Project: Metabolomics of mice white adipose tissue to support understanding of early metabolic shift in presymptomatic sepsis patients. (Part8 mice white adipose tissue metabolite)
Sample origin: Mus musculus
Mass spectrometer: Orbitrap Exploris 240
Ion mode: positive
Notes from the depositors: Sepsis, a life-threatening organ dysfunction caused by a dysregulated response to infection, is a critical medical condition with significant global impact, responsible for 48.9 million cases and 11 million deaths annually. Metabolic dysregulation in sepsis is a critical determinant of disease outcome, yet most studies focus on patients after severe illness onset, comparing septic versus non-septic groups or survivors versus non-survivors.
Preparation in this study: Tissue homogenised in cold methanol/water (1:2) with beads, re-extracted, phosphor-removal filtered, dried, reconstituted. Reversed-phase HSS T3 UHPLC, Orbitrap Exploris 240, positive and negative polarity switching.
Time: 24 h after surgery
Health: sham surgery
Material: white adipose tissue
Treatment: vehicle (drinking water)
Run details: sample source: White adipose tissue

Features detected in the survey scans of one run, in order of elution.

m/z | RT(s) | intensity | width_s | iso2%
452.870 | 497 | 2.3e5 | 3 | -
434.882 | 497 | 1.8e5 | 3 | -
225.185 | 497 | 1.7e5 | 52 | -
364.834 | 497 | 1.0e5 | 37 | -
189.978 | 497 | 1.0e5 | 14 | -
281.210 | 497 | 9.9e4 | 9 | -
268.227 | 498 | 7.2e5 | 3 | -
700.427 | 498 | 5.9e5 | 3 | -
656.401 | 498 | 5.0e5 | 3 | -
788.480 | 498 | 4.5e5 | 3 | -
314.850 | 498 | 3.2e5 | 92 | -
290.209 | 498 | 2.2e5 | 5 | -
424.246 | 498 | 1.3e5 | 3 | -
285.242 | 498 | 1.2e5 | 39 | -
304.191 | 498 | 2.0e5 | 3 | -
241.180 | 498 | 1.1e5 | 11 | -
221.190 | 498 | 1.1e5 | 4 | -
325.201 | 499 | 6.4e5 | 4 | -
337.271 | 499 | 3.8e5 | 10 | -
711.440 | 499 | 2.7e5 | 4 | -
125.096 | 499 | 1.1e5 | 34 | -
667.414 | 500 | 7.7e5 | 4 | -
689.427 | 500 | 4.9e5 | 3 | -
185.154 | 500 | 4.7e5 | 4 | -
167.143 | 500 | 3.4e5 | 4 | -
567.364 | 500 | 2.9e5 | 4 | -
279.195 | 500 | 2.6e5 | 3 | -
149.132 | 500 | 2.5e5 | 4 | -
267.157 | 500 | 2.0e5 | 3 | -
444.807 | 500 | 1.2e5 | 39 | -
285.206 | 500 | 9.6e4 | 14 | -
135.117 | 500 | 8.0e5 | 3 | -
153.127 | 500 | 6.1e5 | 3 | -
121.101 | 500 | 2.5e5 | 11 | -
244.227 | 500 | 2.1e5 | 4 | -
258.243 | 500 | 2.0e5 | 6 | -
107.085 | 500 | 1.9e5 | 14 | -
388.254 | 500 | 1.3e5 | 51 | -
123.092 | 500 | 1.2e5 | 39 | -
146.974 | 500 | 1.1e5 | 36 | -
288.922 | 500 | 1.0e5 | 39 | -
310.201 | 501 | 7.0e5 | 3 | -
315.157 | 501 | 3.0e5 | 3 | -
283.263 | 501 | 2.4e5 | 60 | -
265.156 | 501 | 2.4e5 | 3 | -
223.206 | 501 | 2.2e5 | 3 | -
222.112 | 501 | 1.7e5 | 55 | -
725.521 | 501 | 1.1e5 | 16 | -
297.204 | 502 | 5.8e5 | 60 | -
920.557 | 502 | 5.6e5 | 3 | -
221.117 | 502 | 5.2e5 | 3 | -
272.258 | 502 | 4.4e5 | 4 | -
353.266 | 502 | 3.7e5 | 59 | -
698.264 | 502 | 2.6e5 | 57 | -
964.584 | 502 | 2.3e5 | 3 | -
282.883 | 502 | 1.1e5 | 29 | -
190.077 | 502 | 1.0e5 | 27 | -
876.531 | 502 | 6.9e5 | 4 | -
288.253 | 502 | 3.3e5 | 4 | -
277.180 | 502 | 2.9e5 | 5 | -
307.248 | 502 | 2.8e5 | 5 | -
392.243 | 502 | 2.7e5 | 3 | -
416.756 | 502 | 2.5e5 | 4 | -
394.743 | 502 | 2.3e5 | 3 | -
438.769 | 502 | 2.1e5 | 3 | -
460.781 | 502 | 2.0e5 | 19 | -
313.237 | 502 | 1.3e5 | 9 | -
512.795 | 502 | 1.2e5 | 11 | -
239.127 | 502 | 9.2e4 | 4 | -
175.096 | 503 | 6.9e5 | 3 | -
403.256 | 503 | 6.7e5 | 3 | -
682.290 | 503 | 5.7e5 | 60 | -
101.023 | 503 | 4.9e5 | 3 | -
269.173 | 503 | 4.5e5 | 4 | -
119.034 | 503 | 3.7e5 | 3 | -
236.907 | 503 | 3.0e5 | 78 | -
115.039 | 503 | 2.5e5 | 5 | -
157.086 | 503 | 1.5e5 | 5 | -
105.070 | 503 | 1.0e5 | 3 | -
255.158 | 503 | 8.8e4 | 21 | -
524.322 | 504 | 9.7e5 | 3 | -
440.278 | 504 | 7.4e5 | 3 | -
436.269 | 504 | 4.3e5 | 3 | -
560.335 | 504 | 2.9e5 | 3 | -
358.222 | 504 | 1.6e5 | 3 | -
227.128 | 504 | 1.5e5 | 39 | -
295.226 | 504 | 1.3e5 | 41 | -
88.112 | 504 | 1.2e5 | 41 | -
289.179 | 504 | 1.0e5 | 6 | -
367.257 | 505 | 3.6e5 | 3 | -
233.154 | 505 | 1.7e5 | 5 | -
183.102 | 506 | 4.8e5 | 5 | -
256.191 | 506 | 4.2e5 | 3 | -
330.227 | 506 | 3.1e5 | 3 | -
296.222 | 506 | 2.9e5 | 3 | -
476.277 | 506 | 2.7e5 | 3 | -
165.091 | 506 | 2.6e5 | 4 | -
86.060 | 506 | 2.4e5 | 4 | -
216.196 | 506 | 1.6e5 | 3 | -
121.065 | 506 | 1.4e5 | 3 | -
104.071 | 506 | 1.1e5 | 3 | -
293.210 | 506 | 1.0e5 | 5 | -
205.159 | 507 | 9.4e5 | 3 | -
310.201 | 507 | 9.0e5 | 3 | -
135.080 | 507 | 5.8e5 | 4 | -
368.301 | 507 | 4.6e5 | 3 | -
265.180 | 507 | 2.7e5 | 4 | -
211.206 | 507 | 1.3e5 | 18 | -
163.112 | 507 | 1.0e5 | 7 | -
134.959 | 507 | 9.3e4 | 28 | -
198.185 | 507 | 1.1e6 | 3 | -
120.102 | 507 | 1.0e5 | 24 | -
301.248 | 508 | 7.0e5 | 3 | -
289.194 | 508 | 2.8e5 | 3 | -
331.188 | 509 | 7.9e5 | 4 | -
165.055 | 509 | 4.1e5 | 3 | -
253.143 | 509 | 3.4e5 | 5 | -
197.081 | 509 | 2.4e5 | 3 | -
307.248 | 509 | 2.3e5 | 4 | -
450.771 | 509 | 1.5e5 | 9 | -
726.023 | 509 | 1.3e5 | 5 | -
235.133 | 509 | 1.2e5 | 5 | -
378.813 | 509 | 1.2e5 | 36 | -
175.148 | 509 | 9.6e4 | 7 | -
283.226 | 509 | 9.0e4 | 9 | -
365.278 | 510 | 7.0e5 | 3 | -
186.185 | 510 | 5.0e5 | 3 | -
240.232 | 510 | 3.8e5 | 3 | -
293.175 | 510 | 1.4e5 | 6 | -
280.248 | 511 | 8.1e5 | 3 | -
263.222 | 511 | 4.9e5 | 5 | -
512.335 | 511 | 2.1e5 | 3 | -
278.888 | 511 | 1.6e5 | 57 | -
279.195 | 511 | 1.4e5 | 5 | -
217.159 | 511 | 1.0e5 | 7 | -
238.144 | 511 | 6.4e5 | 3 | -
294.206 | 511 | 4.0e5 | 4 | -
320.243 | 511 | 3.8e5 | 7 | -
315.135 | 511 | 3.2e5 | 3 | -
298.877 | 511 | 1.3e5 | 49 | -
175.112 | 511 | 1.2e5 | 3 | -
313.237 | 512 | 1.6e5 | 5 | -
367.245 | 512 | 1.5e5 | 5 | -
335.220 | 512 | 1.2e5 | 3 | -
103.075 | 512 | 1.1e5 | 10 | -
248.900 | 512 | 9.5e4 | 22 | -
225.132 | 512 | 9.3e4 | 23 | -
215.164 | 512 | 9.0e4 | 4 | -
230.211 | 513 | 3.7e5 | 5 | -
327.253 | 513 | 1.5e5 | 4 | -
313.143 | 513 | 1.4e5 | 52 | -
168.919 | 513 | 1.1e5 | 30 | -
253.214 | 513 | 2.5e5 | 8 | -
594.396 | 513 | 1.7e5 | 3 | -
703.508 | 513 | 1.2e5 | 24 | -
84.081 | 513 | 1.0e5 | 41 | -
281.173 | 513 | 9.8e4 | 5 | -
219.195 | 514 | 9.7e4 | 3 | -
581.356 | 515 | 1.0e5 | 4 | -
339.216 | 515 | 1.0e5 | 3 | -
603.369 | 515 | 9.1e4 | 3 | -
515.317 | 515 | 1.0e5 | 3 | -
559.343 | 515 | 1.0e5 | 3 | -
200.128 | 515 | 8.8e4 | 13 | -
72.044 | 516 | 9.1e4 | 11 | -
256.300 | 517 | 7.9e5 | 5 | -
213.185 | 517 | 1.7e5 | 16 | -
183.078 | 517 | 1.2e5 | 51 | -
485.811 | 518 | 1.6e5 | 53 | -
267.925 | 518 | 1.5e5 | 55 | -
241.216 | 519 | 1.9e5 | 16 | -
151.112 | 519 | 8.8e4 | 14 | -
247.167 | 519 | 1.6e5 | 4 | -
426.318 | 519 | 1.5e5 | 3 | -
255.122 | 519 | 1.4e5 | 4 | -
337.246 | 519 | 1.3e5 | 5 | -
211.133 | 519 | 9.5e4 | 30 | -
125.096 | 519 | 9.1e4 | 8 | -
267.157 | 520 | 8.3e5 | 3 | -
189.112 | 520 | 7.5e5 | 3 | -
129.055 | 520 | 6.7e5 | 3 | -
87.044 | 520 | 6.1e5 | 4 | -
101.060 | 520 | 3.3e5 | 4 | -
316.321 | 520 | 2.2e5 | 3 | -
233.190 | 520 | 1.2e5 | 6 | -
323.221 | 521 | 1.4e5 | 3 | -
437.193 | 521 | 1.1e5 | 3 | -
281.138 | 521 | 1.0e5 | 3 | -
158.096 | 521 | 1.0e5 | 39 | -
298.207 | 521 | 1.0e5 | 18 | -
327.253 | 521 | 9.2e4 | 3 | -
332.279 | 521 | 5.0e5 | 3 | -
279.232 | 521 | 4.6e5 | 3 | -
337.235 | 521 | 4.5e5 | 3 | -
297.242 | 521 | 4.3e5 | 4 | -
315.253 | 521 | 3.0e5 | 3 | -
87.084 | 521 | 2.0e5 | 8 | -
226.141 | 521 | 1.2e5 | 29 | -
399.235 | 521 | 8.9e4 | 22 | -
382.296 | 522 | 4.8e5 | 3 | -
181.159 | 522 | 2.1e5 | 5 | -
425.775 | 522 | 1.5e5 | 9 | -
113.096 | 522 | 9.7e4 | 5 | -
183.138 | 522 | 8.9e4 | 16 | -
315.264 | 523 | 7.7e5 | 6 | -
163.148 | 523 | 1.4e5 | 4 | -
130.086 | 523 | 1.3e5 | 44 | -
654.259 | 523 | 8.7e4 | 14 | -
490.293 | 523 | 1.5e5 | 3 | -
221.190 | 524 | 1.8e5 | 5 | -
681.996 | 524 | 1.2e5 | 8 | -
288.253 | 525 | 2.2e5 | 4 | -
186.185 | 525 | 2.2e5 | 3 | -
72.044 | 525 | 9.2e4 | 4 | -
466.293 | 525 | 2.5e5 | 3 | -
678.338 | 525 | 1.2e5 | 24 | -
119.085 | 525 | 8.7e4 | 4 | -
219.174 | 526 | 5.1e5 | 5 | -
212.201 | 526 | 4.9e5 | 3 | -
98.984 | 526 | 3.9e5 | 3 | -
279.204 | 526 | 3.3e5 | 3 | -
163.075 | 526 | 3.0e5 | 5 | -
211.109 | 526 | 2.6e5 | 6 | -
193.122 | 526 | 2.0e5 | 8 | -
155.047 | 526 | 1.8e5 | 3 | -
343.154 | 526 | 1.2e5 | 3 | -
163.112 | 526 | 1.2e5 | 5 | -
177.127 | 527 | 2.8e5 | 5 | -
159.117 | 527 | 1.5e5 | 3 | -
271.227 | 527 | 1.4e5 | 20 | -
97.101 | 527 | 9.2e4 | 28 | -
281.247 | 527 | 1.7e5 | 13 | -
581.232 | 528 | 7.6e5 | 4 | -
503.290 | 528 | 3.7e5 | 5 | -
635.151 | 528 | 2.9e5 | 5 | -
657.428 | 528 | 9.5e5 | 3 | -
646.436 | 528 | 7.7e5 | 3 | -
513.244 | 528 | 7.2e5 | 4 | -
412.336 | 528 | 7.1e5 | 3 | -
107.588 | 528 | 6.7e5 | 3 | -
901.533 | 528 | 6.0e5 | 3 | -
94.292 | 528 | 5.9e5 | 3 | -
210.668 | 528 | 4.1e5 | 3 | -
613.169 | 528 | 3.9e5 | 5 | -
119.959 | 528 | 3.6e5 | 5 | -
807.622 | 528 | 3.5e5 | 3 | -
107.586 | 528 | 3.3e5 | 4 | -
341.278 | 528 | 2.8e5 | 3 | -
93.964 | 528 | 2.8e5 | 3 | -
91.961 | 528 | 2.6e5 | 3 | -
213.148 | 529 | 9.0e5 | 5 | -
451.276 | 529 | 8.7e5 | 6 | -
824.627 | 529 | 8.4e5 | 3 | -
316.321 | 529 | 8.1e5 | 3 | -
839.642 | 529 | 8.0e5 | 3 | -
868.656 | 529 | 7.2e5 | 3 | -
846.609 | 529 | 6.3e5 | 3 | -
394.303 | 529 | 5.0e5 | 4 | -
431.319 | 529 | 4.8e5 | 3 | -
457.357 | 529 | 4.2e5 | 5 | -
497.272 | 529 | 4.1e5 | 4 | -
499.264 | 529 | 3.8e5 | 3 | -
498.258 | 529 | 3.7e5 | 4 | -
427.327 | 529 | 3.6e5 | 4 | -
428.334 | 529 | 3.5e5 | 4 | -
426.322 | 529 | 2.5e5 | 4 | -
271.238 | 529 | 2.3e5 | 5 | -
136.989 | 529 | 1.7e5 | 5 | -
267.172 | 530 | 8.3e5 | 7 | -
474.354 | 530 | 5.8e5 | 5 | -
601.382 | 530 | 1.6e5 | 5 | -
603.214 | 530 | 1.6e5 | 5 | -
366.285 | 531 | 8.3e5 | 3 | -
349.259 | 531 | 6.7e5 | 3 | -
387.214 | 531 | 6.1e5 | 3 | -
239.070 | 531 | 2.5e5 | 3 | -
310.201 | 531 | 2.5e5 | 3 | -
250.188 | 531 | 1.5e5 | 4 | -
185.154 | 531 | 1.0e5 | 7 | -
248.258 | 532 | 4.6e5 | 3 | -
351.099 | 532 | 1.9e5 | 3 | -
195.138 | 532 | 1.1e5 | 11 | -
237.185 | 532 | 1.0e5 | 11 | -
265.216 | 532 | 4.3e5 | 3 | -
177.091 | 532 | 2.2e5 | 3 | -
297.242 | 532 | 1.2e5 | 25 | -
195.102 | 533 | 5.0e5 | 3 | -
223.096 | 533 | 4.3e5 | 3 | -
317.115 | 533 | 1.3e5 | 3 | -
267.195 | 533 | 9.1e4 | 5 | -
269.247 | 534 | 5.3e5 | 5 | -
309.119 | 534 | 3.0e5 | 3 | -
326.146 | 534 | 1.3e5 | 5 | -
233.190 | 534 | 8.8e4 | 5 | -
381.297 | 534 | 3.2e5 | 13 | -
332.293 | 534 | 3.1e5 | 7 | -
251.128 | 535 | 2.4e5 | 3 | -
445.276 | 535 | 2.2e5 | 3 | -
128.071 | 535 | 1.1e5 | 13 | -
325.200 | 535 | 9.4e4 | 3 | -
513.322 | 535 | 8.8e4 | 7 | -
129.055 | 536 | 7.5e5 | 3 | -
383.204 | 536 | 7.3e5 | 4 | -
203.128 | 536 | 4.5e5 | 5 | -
281.173 | 536 | 4.3e5 | 3 | -
378.249 | 536 | 3.2e5 | 3 | -
143.070 | 536 | 2.6e5 | 5 | -
111.044 | 536 | 2.1e5 | 3 | -
374.327 | 536 | 1.8e5 | 3 | -
279.232 | 536 | 9.2e4 | 9 | -
287.149 | 536 | 9.1e4 | 10 | -
167.055 | 536 | 8.0e5 | 3 | -
371.101 | 536 | 7.5e5 | 3 | -
298.082 | 536 | 6.4e5 | 3 | -
299.062 | 536 | 4.7e5 | 3 | -
299.079 | 536 | 4.1e5 | 3 | -
149.045 | 536 | 3.1e5 | 3 | -
411.094 | 536 | 3.1e5 | 3 | -
163.060 | 536 | 2.4e5 | 3 | -
181.071 | 536 | 2.3e5 | 3 | -
281.051 | 536 | 1.7e5 | 3 | -
225.061 | 536 | 1.3e5 | 3 | -
217.068 | 536 | 1.0e5 | 11 | -
221.117 | 536 | 1.0e5 | 12 | -
236.072 | 537 | 1.1e5 | 8 | -
345.185 | 538 | 2.0e5 | 4 | -
267.925 | 538 | 1.5e5 | 23 | -
115.039 | 538 | 1.3e5 | 11 | -
654.259 | 538 | 9.8e4 | 9 | -
256.227 | 538 | 9.5e4 | 3 | -
366.865 | 538 | 9.2e4 | 12 | -
181.050 | 538 | 4.4e5 | 4 | -
227.201 | 538 | 3.6e5 | 6 | -
241.216 | 538 | 3.1e5 | 5 | -
330.210 | 538 | 1.8e5 | 10 | -
281.209 | 538 | 1.8e5 | 5 | -
221.153 | 538 | 1.1e5 | 3 | -
183.138 | 538 | 8.9e4 | 9 | -
233.211 | 539 | 5.7e5 | 3 | -
317.115 | 539 | 3.8e5 | 4 | -
359.291 | 539 | 3.4e5 | 4 | -
335.165 | 539 | 1.1e5 | 5 | -
324.217 | 539 | 1.1e5 | 3 | -
711.505 | 539 | 1.1e5 | 8 | -
332.331 | 540 | 2.4e5 | 4 | -
225.132 | 540 | 1.1e5 | 11 | -
129.055 | 540 | 4.3e5 | 4 | -
217.143 | 540 | 3.2e5 | 5 | -
98.096 | 540 | 1.1e5 | 11 | -
399.235 | 541 | 5.4e5 | 4 | -
359.243 | 541 | 3.4e5 | 5 | -
277.237 | 541 | 2.7e5 | 4 | -
288.922 | 541 | 9.7e4 | 10 | -
226.217 | 542 | 1.3e5 | 3 | -
139.112 | 542 | 9.1e4 | 5 | -
285.242 | 542 | 8.0e5 | 5 | -
293.209 | 542 | 2.3e5 | 7 | -
368.425 | 542 | 1.2e5 | 14 | -
281.247 | 542 | 1.2e5 | 13 | -
243.195 | 542 | 1.0e5 | 17 | -
415.211 | 542 | 9.0e4 | 7 | -
275.222 | 544 | 7.3e5 | 4 | -
292.284 | 544 | 6.4e5 | 3 | -
355.215 | 544 | 4.0e5 | 3 | -
163.112 | 544 | 3.1e5 | 9 | -
183.174 | 544 | 2.3e5 | 6 | -
399.179 | 544 | 2.1e5 | 3 | -
316.321 | 544 | 1.8e5 | 3 | -
135.080 | 544 | 1.7e5 | 5 | -
654.332 | 544 | 1.0e5 | 14 | -
491.309 | 544 | 9.9e4 | 5 | -
719.491 | 545 | 7.8e5 | 3 | -
275.258 | 545 | 7.1e5 | 5 | -
406.297 | 545 | 3.1e5 | 6 | -
659.482 | 545 | 2.5e5 | 16 | -
396.240 | 545 | 1.7e5 | 4 | -
410.292 | 545 | 1.5e5 | 4 | -
378.813 | 545 | 1.3e5 | 23 | -
120.102 | 545 | 1.1e5 | 23 | -
300.202 | 545 | 1.1e5 | 24 | -
413.211 | 545 | 1.0e5 | 4 | -
296.899 | 545 | 9.6e4 | 20 | -
392.281 | 546 | 6.9e5 | 6 | -
357.244 | 546 | 5.9e5 | 4 | -
397.236 | 546 | 5.7e5 | 6 | -
375.255 | 546 | 3.7e5 | 5 | -
727.478 | 546 | 3.6e5 | 3 | -
415.248 | 546 | 2.8e5 | 6 | -
394.316 | 546 | 1.9e5 | 3 | -
422.348 | 546 | 1.9e5 | 3 | -
131.070 | 546 | 1.7e5 | 7 | -
411.253 | 546 | 1.7e5 | 5 | -
356.248 | 546 | 1.7e5 | 4 | -
405.301 | 546 | 1.1e5 | 3 | -
682.489 | 546 | 9.0e4 | 21 | -
226.951 | 546 | 1.6e5 | 23 | -
322.952 | 546 | 1.5e5 | 24 | -
548.504 | 546 | 1.1e5 | 24 | -
99.044 | 546 | 8.8e4 | 9 | -
321.167 | 547 | 7.5e5 | 4 | -
